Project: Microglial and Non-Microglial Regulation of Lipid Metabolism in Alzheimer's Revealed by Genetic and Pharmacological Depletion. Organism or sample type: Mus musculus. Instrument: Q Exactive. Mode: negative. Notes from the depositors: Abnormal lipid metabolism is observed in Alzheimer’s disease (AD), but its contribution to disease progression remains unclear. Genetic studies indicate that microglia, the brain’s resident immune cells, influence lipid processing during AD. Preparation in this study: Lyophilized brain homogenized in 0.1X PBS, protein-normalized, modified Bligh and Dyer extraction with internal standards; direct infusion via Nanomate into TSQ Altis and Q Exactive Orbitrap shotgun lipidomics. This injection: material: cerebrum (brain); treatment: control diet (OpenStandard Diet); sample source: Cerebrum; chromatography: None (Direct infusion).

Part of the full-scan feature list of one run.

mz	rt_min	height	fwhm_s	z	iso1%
957.785	0.06	9.4e4	4	-	-
841.498	0.06	8.6e4	4	-	-
836.575	0.06	8.4e4	4	-	-
852.572	0.06	8.4e4	4	-	-
876.584	0.06	8.0e4	5	-	-
772.483	0.06	7.9e4	3	-	-
951.423	0.06	7.4e4	5	-	-
789.475	0.06	7.2e4	4	-	-
659.401	0.06	7.1e4	4	-	-
754.573	0.06	6.8e4	4	-	-
583.470	0.06	6.5e4	3	-	-
740.383	0.06	6.2e4	4	-	-
593.407	0.06	5.8e4	3	-	-
645.387	0.06	5.7e4	4	-	-
819.515	0.06	4.9e4	6	-	-
743.541	0.06	4.5e4	4	-	-
793.937	0.06	4.4e4	4	-	-
627.451	0.10	2.9e4	4	-	-
834.568	0.12	7.6e4	3	1	49
678.403	0.12	7.0e4	5	-	-
749.530	0.12	4.3e4	3	-	-
587.319	0.12	4.2e4	4	-	-
880.508	0.12	3.9e4	4	-	-
607.471	0.12	2.6e4	4	-	-
892.529	0.12	2.6e4	5	-	-
780.520	0.14	1.9e5	3	-	-
738.499	0.14	1.6e5	5	2	80
750.498	0.14	1.4e5	8	-	-
736.484	0.14	1.2e5	5	-	-
748.483	0.14	1.1e5	3	-	-
725.490	0.14	8.8e4	4	-	-
726.499	0.14	7.9e4	8	-	-
620.919	0.14	4.3e4	4	-	-
858.620	0.14	2.2e4	4	-	-
696.465	0.14	1.9e4	4	-	-
993.421	0.15	3.6e4	3	-	-
611.093	0.19	1.9e5	5	-	-
659.547	0.19	4.3e4	5	-	-
826.935	0.19	2.5e4	6	-	-
748.985	0.20	1.8e5	4	-	-
892.926	0.20	1.6e5	5	-	-
808.511	0.20	1.5e5	4	-	-
812.540	0.20	1.2e5	2	-	-
673.392	0.20	8.1e4	4	-	-
991.913	0.20	7.9e4	5	-	-
815.561	0.20	7.8e4	4	-	-
557.333	0.20	7.2e4	4	-	-
684.942	0.20	6.8e4	4	-	-
808.928	0.20	6.7e4	4	-	-
767.935	0.20	6.5e4	4	-	-
710.430	0.20	6.1e4	4	-	-
578.272	0.20	5.9e4	5	-	-
770.503	0.20	5.6e4	4	-	-
759.977	0.20	5.6e4	5	-	-
743.438	0.20	5.5e4	3	-	-
746.485	0.20	5.0e4	4	-	-
650.941	0.20	5.0e4	4	-	-
795.513	0.20	4.7e4	4	-	-
664.425	0.20	4.3e4	4	-	-
726.438	0.20	4.1e4	4	-	-
856.604	0.20	3.9e4	5	-	-
708.934	0.20	3.9e4	3	-	-
812.442	0.20	3.7e4	4	-	-
686.518	0.20	3.6e4	4	-	-
733.483	0.20	3.1e4	4	-	-
918.489	0.20	2.2e4	4	-	-
921.847	0.20	2.1e4	6	-	-
806.526	0.20	2.1e4	4	-	-
737.491	0.21	2.3e5	4	-	-
751.001	0.21	2.0e5	4	2	49
784.546	0.21	1.4e5	4	-	-
760.484	0.21	1.3e5	4	-	-
713.993	0.21	8.8e4	4	2	71
784.484	0.21	8.0e4	4	2	111
821.513	0.21	8.0e4	4	-	-
830.532	0.21	7.1e4	4	-	-
800.541	0.21	6.9e4	5	-	-
850.548	0.21	6.3e4	4	-	-
854.494	0.21	6.1e4	4	-	-
643.445	0.21	6.0e4	4	-	-
635.138	0.21	5.8e4	5	-	-
647.463	0.21	5.5e4	4	-	-
710.443	0.21	5.4e4	4	-	-
712.483	0.21	5.1e4	4	-	-
746.468	0.21	4.0e4	3	-	-
860.541	0.21	3.8e4	4	-	-
587.318	0.21	3.5e4	4	-	-
585.486	0.21	2.8e4	4	-	-
721.479	0.21	2.7e4	4	-	-
761.993	0.22	2.1e5	4	1	31
728.009	0.22	1.3e5	4	-	-
942.923	0.22	1.1e5	4	-	-
773.993	0.22	1.1e5	4	2	62
772.483	0.22	1.1e5	4	2	107
580.961	0.22	7.0e4	4	-	-
801.402	0.22	5.8e4	4	-	-
774.526	0.22	5.6e4	4	-	-
720.857	0.22	4.1e4	4	-	-
859.470	0.22	3.8e4	4	-	-
795.441	0.22	3.4e4	4	-	-
781.515	0.22	3.1e4	5	-	-
799.537	0.22	2.9e4	4	-	-
841.566	0.22	2.3e4	4	-	-
617.945	0.23	1.0e5	4	-	-
699.494	0.23	9.8e4	4	-	-
717.938	0.23	7.6e4	4	-	-
856.927	0.23	7.2e4	4	-	-
796.483	0.23	4.5e4	3	2	112
722.969	0.23	3.6e4	5	-	-
639.460	0.23	2.9e4	8	-	-
574.332	0.23	2.5e4	4	-	-
908.921	0.24	1.3e5	4	-	-
576.951	0.24	1.2e5	4	-	-
680.954	0.24	8.4e4	4	-	-
843.431	0.24	5.6e4	2	-	-
598.358	0.24	4.4e4	4	-	-
750.498	0.24	2.7e5	4	-	-
863.562	0.24	2.7e5	4	1	59
761.490	0.24	2.6e5	4	-	-
708.435	0.24	2.5e5	4	1	44
774.542	0.24	2.5e5	4	-	-
832.546	0.24	2.4e5	5	1	53
878.494	0.24	2.4e5	4	-	-
814.558	0.24	2.3e5	2	-	-
797.530	0.24	2.2e5	4	-	-
737.993	0.24	2.1e5	4	-	-
775.545	0.24	2.1e5	4	1	34
860.589	0.24	2.1e5	4	1	48
746.510	0.24	2.0e5	2	-	-
727.506	0.24	2.0e5	4	-	-
886.603	0.24	1.9e5	4	1	56
692.940	0.24	1.8e5	4	-	-
735.977	0.24	1.8e5	4	2	112
820.510	0.24	1.8e5	4	-	-
771.392	0.24	1.8e5	4	-	-
769.500	0.24	1.8e5	4	-	-
747.476	0.24	1.7e5	4	2	73
974.784	0.24	1.6e5	2	1	51
866.501	0.24	1.6e5	4	1	24
762.505	0.24	1.5e5	2	1	72
842.587	0.24	1.5e5	4	-	-
741.381	0.24	1.4e5	4	-	-
632.327	0.24	1.4e5	4	-	-
760.985	0.24	1.3e5	4	-	-
726.541	0.24	1.3e5	4	-	-
893.618	0.24	1.3e5	3	-	-
813.546	0.24	1.3e5	4	-	-
723.978	0.24	1.3e5	4	-	-
721.335	0.24	1.2e5	4	-	-
943.537	0.24	1.1e5	4	-	-
844.604	0.24	1.1e5	5	1	70
992.920	0.24	1.1e5	4	-	-
718.463	0.24	1.0e5	4	-	-
807.548	0.24	1.0e5	4	-	-
821.543	0.24	9.7e4	4	1	81
650.401	0.24	9.5e4	4	-	-
596.469	0.24	9.4e4	4	-	-
665.438	0.24	9.2e4	4	-	-
809.550	0.24	8.9e4	4	-	-
874.605	0.24	8.7e4	5	1	46
841.498	0.24	8.6e4	4	-	-
685.515	0.24	8.0e4	4	-	-
836.575	0.24	7.9e4	4	-	-
751.544	0.24	7.8e4	4	-	-
902.636	0.24	7.7e4	4	1	60
660.446	0.24	7.6e4	4	-	-
600.510	0.24	7.3e4	4	-	-
805.518	0.24	7.1e4	4	-	-
700.524	0.24	7.0e4	4	-	-
973.548	0.24	7.0e4	4	-	-
782.495	0.24	6.8e4	4	-	-
872.635	0.24	6.8e4	3	-	-
877.624	0.24	6.7e4	4	-	-
785.550	0.24	6.7e4	4	-	-
730.545	0.24	6.5e4	4	-	-
913.527	0.24	6.4e4	4	-	-
728.375	0.24	6.4e4	4	-	-
689.392	0.24	6.2e4	5	-	-
601.360	0.24	6.1e4	4	-	-
913.578	0.24	6.1e4	2	-	-
862.555	0.24	6.0e4	4	-	-
710.467	0.24	5.9e4	8	2	103
877.588	0.24	5.8e4	4	-	-
583.471	0.24	5.8e4	4	-	-
758.495	0.24	5.7e4	4	-	-
870.619	0.24	5.7e4	4	-	-
911.558	0.24	5.6e4	4	-	-
858.620	0.24	5.4e4	3	-	-
604.323	0.24	5.4e4	4	-	-
918.831	0.24	5.3e4	4	-	-
794.567	0.24	5.0e4	4	-	-
802.405	0.24	5.0e4	3	-	-
750.934	0.24	4.6e4	3	-	-
623.465	0.24	4.4e4	3	-	-
587.501	0.24	4.4e4	5	-	-
718.400	0.24	4.1e4	4	-	-
880.505	0.24	3.9e4	5	-	-
871.531	0.24	3.5e4	4	-	-
771.475	0.24	3.3e4	4	-	-
727.525	0.24	3.3e4	3	-	-
557.455	0.24	2.8e4	3	-	-
713.546	0.24	2.7e4	3	-	-
613.131	0.29	7.4e2	9	-	-
613.109	0.32	8.1e2	8	-	-
613.099	0.32	7.6e2	8	-	-
613.121	0.32	7.4e2	9	-	-
613.079	0.33	7.5e2	7	-	-
613.061	0.35	7.4e2	7	-	-
613.052	0.35	5.8e2	6	-	-
613.070	0.37	7.7e2	7	-	-
683.308	0.44	2.5e5	4	1	34
621.354	0.44	2.3e5	2	-	-
695.262	0.44	2.2e5	3	1	46
629.279	0.44	2.1e5	3	-	-
627.282	0.44	2.0e5	3	-	-
559.173	0.44	1.4e5	3	-	-
553.209	0.44	1.3e5	2	-	-
659.285	0.44	1.3e5	4	-	-
677.251	0.44	1.3e5	3	-	-
731.311	0.44	1.3e5	3	-	-
677.295	0.44	1.3e5	2	-	-
773.342	0.44	1.2e5	3	-	-
773.382	0.44	1.1e5	3	-	-
613.266	0.44	9.5e4	3	-	-
713.272	0.44	8.0e4	2	-	-
691.259	0.44	6.8e4	2	-	-
775.339	0.44	5.0e4	3	-	-
705.291	0.44	4.9e4	2	-	-
637.311	0.44	5.7e4	2	-	-
641.274	0.44	5.4e4	2	-	-
573.328	0.46	1.8e5	23	-	-
621.122	0.46	1.2e5	5	-	-
614.462	0.46	1.1e5	3	-	-
634.224	0.46	1.0e5	4	-	-
673.085	0.46	8.6e4	4	-	-
623.296	0.46	7.7e4	5	-	-
673.339	0.46	7.4e4	2	-	-
651.386	0.46	6.8e4	4	-	-
708.935	0.46	6.7e4	3	-	-
936.936	0.46	4.7e4	4	-	-
759.464	0.47	1.8e5	7	1	41
557.334	0.47	1.6e5	19	-	-
587.319	0.47	1.2e5	7	-	-
575.117	0.47	1.0e5	4	-	-
933.920	0.47	8.4e4	2	-	-
632.227	0.47	7.8e4	3	-	-
659.401	0.47	7.7e4	5	-	-
593.285	0.47	7.4e4	8	-	-
582.516	0.47	7.4e4	3	-	-
859.427	0.47	7.2e4	4	-	-
585.451	0.47	6.6e4	3	-	-
906.925	0.47	5.8e4	3	-	-
557.456	0.47	5.7e4	3	-	-
661.382	0.47	5.5e4	3	-	-
618.447	0.47	5.3e4	5	-	-
771.429	0.47	5.1e4	3	-	-
587.369	0.47	4.8e4	3	-	-
973.548	0.48	2.3e5	9	-	-
571.350	0.48	2.2e5	7	-	-
764.522	0.48	2.2e5	6	-	-
703.299	0.48	2.1e5	7	-	-
679.358	0.48	1.8e5	6	-	-
674.396	0.48	1.7e5	7	1	37
689.392	0.48	1.6e5	12	-	-
937.805	0.48	1.5e5	3	1	65
768.528	0.48	1.4e5	7	-	-
635.138	0.48	1.2e5	4	-	-
998.828	0.48	1.0e5	9	-	-
599.319	0.48	1.0e5	11	-	-
601.360	0.48	9.3e4	15	-	-
655.549	0.48	7.4e4	3	-	-
634.335	0.48	6.8e4	3	-	-
567.271	0.48	6.7e4	3	-	-
672.458	0.48	5.6e4	3	-	-
555.440	0.48	5.2e4	5	-	-
585.363	0.48	5.1e4	6	-	-
734.416	0.48	5.0e4	3	-	-
578.273	0.49	2.3e5	4	-	-
739.380	0.49	1.8e5	6	-	-
739.169	0.49	1.5e5	6	-	-
651.133	0.49	1.4e5	6	-	-
754.572	0.49	1.3e5	9	-	-
710.372	0.49	1.1e5	9	-	-
743.540	0.49	9.3e4	4	-	-
575.315	0.49	8.2e4	6	-	-
662.338	0.49	8.0e4	9	-	-
661.544	0.49	7.6e4	3	-	-
580.270	0.49	7.2e4	6	-	-
938.830	0.49	6.8e4	4	-	-
593.127	0.49	6.8e4	6	-	-
720.400	0.49	6.7e4	5	-	-
655.440	0.49	5.8e4	3	-	-
599.361	0.49	5.7e4	5	-	-
760.440	0.49	5.4e4	4	-	-
613.278	0.49	5.3e4	5	-	-
804.573	0.50	1.5e5	5	-	-
563.119	0.50	1.2e5	8	-	-
608.283	0.50	9.5e4	10	-	-
834.619	0.50	8.9e4	5	-	-
657.532	0.50	8.0e4	7	-	-
601.951	0.50	4.9e4	5	-	-
942.805	0.51	2.7e5	9	-	-
770.425	0.51	1.8e5	7	-	-
834.565	0.51	1.8e5	4	-	-
678.462	0.51	1.7e5	4	-	-
957.786	0.51	1.7e5	8	-	-
794.567	0.51	1.4e5	6	-	-
911.558	0.51	1.2e5	12	-	-
660.551	0.51	1.2e5	7	-	-
838.539	0.51	1.2e5	4	-	-
809.611	0.51	1.1e5	6	-	-
796.540	0.51	1.1e5	5	-	-
765.524	0.51	1.0e5	7	-	-
806.528	0.51	1.0e5	3	-	-
721.519	0.51	9.7e4	3	-	-
664.346	0.51	9.2e4	6	-	-
647.463	0.51	9.0e4	9	-	-
613.300	0.51	8.6e4	4	-	-
779.576	0.51	8.0e4	4	-	-
723.514	0.51	7.9e4	6	-	-
825.452	0.51	7.5e4	5	-	-
951.572	0.51	6.5e4	3	-	-
819.487	0.51	6.4e4	5	-	-
853.576	0.51	6.1e4	4	-	-
913.527	0.53	1.8e5	6	-	-
782.495	0.53	1.6e5	4	-	-
719.397	0.53	1.5e5	14	-	-
818.531	0.53	1.0e5	6	-	-
889.482	0.53	9.0e4	6	-	-
690.386	0.53	7.1e4	5	-	-
663.422	0.54	2.6e5	15	-	-
724.985	0.54	2.6e5	12	-	-
760.985	0.54	2.2e5	6	-	-
747.476	0.54	2.1e5	6	-	-
782.432	0.54	1.7e5	7	-	-
854.495	0.54	1.6e5	17	1	86
834.564	0.54	1.4e5	5	-	-
758.386	0.54	1.2e5	7	-	-
850.547	0.54	1.2e5	5	-	-
747.495	0.54	1.0e5	2	-	-
774.527	0.54	1.0e5	13	-	-
850.520	0.54	9.6e4	12	-	-
870.619	0.54	9.4e4	7	-	-
864.566	0.55	2.5e5	12	-	-
876.620	0.55	1.9e5	6	-	-
669.456	0.55	1.3e5	17	-	-
691.526	0.55	1.2e5	10	-	-
782.533	0.55	7.8e4	5	-	-
650.401	0.58	2.7e5	22	1	38
720.516	0.58	2.2e5	4	-	-
795.441	0.58	1.9e5	3	-	-
586.495	0.58	1.9e5	8	-	-
723.476	0.58	1.8e5	10	2	104
843.591	0.58	1.7e5	3	-	-
876.585	0.58	1.6e5	3	-	-
800.542	0.58	1.6e5	4	-	-
792.542	0.58	1.5e5	5	-	-
795.548	0.58	1.4e5	5	-	-
874.605	0.58	1.4e5	8	1	48
758.495	0.58	1.4e5	11	-	-
943.800	0.58	1.3e5	8	-	-
835.487	0.58	1.3e5	8	-	-
880.507	0.58	1.2e5	8	-	-
623.526	0.58	1.2e5	7	-	-
785.489	0.58	1.2e5	6	-	-
572.429	0.58	1.1e5	5	-	-
768.543	0.58	1.0e5	10	-	-
639.460	0.58	1.0e5	9	-	-
892.530	0.58	9.7e4	5	-	-
846.525	0.58	9.7e4	4	-	-
683.499	0.58	9.2e4	7	-	-
938.830	0.58	9.0e4	5	-	-
958.789	0.58	8.9e4	10	-	-
735.476	0.59	2.7e5	10	2	85
699.494	0.59	2.7e5	8	1	41
860.589	0.59	2.6e5	3	1	57
983.810	0.59	2.4e5	3	1	66
721.500	0.59	2.4e5	3	-	-
892.615	0.59	2.4e5	3	1	64
844.604	0.59	2.3e5	3	1	54
802.558	0.59	2.1e5	3	1	45
722.511	0.59	2.1e5	3	-	-
747.978	0.59	2.1e5	5	2	102
917.486	0.59	2.1e5	3	1	64
809.551	0.59	2.0e5	3	-	-
807.498	0.59	2.0e5	12	-	-
665.438	0.59	2.0e5	13	-	-
830.532	0.59	2.0e5	3	1	53
688.480	0.59	1.8e5	9	-	-
764.522	0.59	1.7e5	3	-	-
700.525	0.59	1.6e5	3	-	-
758.531	0.59	1.6e5	3	-	-
615.376	0.59	1.6e5	3	-	-
821.544	0.59	1.6e5	10	-	-
713.492	0.59	1.6e5	8	2	78
852.573	0.59	1.6e5	7	-	-
719.467	0.59	1.6e5	3	-	-
861.546	0.59	1.6e5	6	1	79
744.552	0.59	1.5e5	9	-	-
770.503	0.59	1.5e5	7	-	-
